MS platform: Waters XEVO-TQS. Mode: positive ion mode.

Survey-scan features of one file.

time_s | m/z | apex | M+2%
920 | 780.333 | 2.3e6 | -
920 | 767.916 | 2.3e6 | -
920 | 771.308 | 2.3e6 | -
920 | 794.607 | 2.3e6 | -
920 | 836.210 | 2.3e6 | -
920 | 826.674 | 2.2e6 | -
920 | 780.397 | 2.2e6 | -
920 | 785.582 | 2.2e6 | -
920 | 812.592 | 2.1e6 | -
920 | 835.442 | 2.0e6 | -
920 | 768.620 | 1.9e6 | -
920 | 763.819 | 1.9e6 | -
920 | 794.286 | 1.9e6 | -
923 | 795.631 | 4.9e6 | -
923 | 810.480 | 4.7e6 | -
923 | 810.224 | 4.2e6 | -
923 | 821.233 | 4.0e6 | -
923 | 809.968 | 4.0e6 | -
923 | 807.408 | 3.9e6 | -
923 | 781.293 | 3.9e6 | -
923 | 781.421 | 3.8e6 | -
923 | 794.478 | 3.6e6 | -
923 | 821.681 | 3.5e6 | -
923 | 781.741 | 3.5e6 | -
923 | 812.016 | 3.5e6 | -
923 | 821.041 | 3.4e6 | -
923 | 781.229 | 3.4e6 | -
923 | 821.617 | 3.4e6 | -
923 | 820.977 | 3.1e6 | -
923 | 766.380 | 3.1e6 | -
923 | 812.208 | 3.0e6 | -
923 | 807.280 | 3.0e6 | -
923 | 781.869 | 3.0e6 | -
923 | 806.960 | 2.9e6 | -
923 | 811.056 | 2.8e6 | -
923 | 754.026 | 2.7e6 | -
923 | 793.518 | 2.7e6 | -
923 | 754.858 | 2.7e6 | -
923 | 767.020 | 2.7e6 | -
923 | 740.265 | 2.7e6 | -
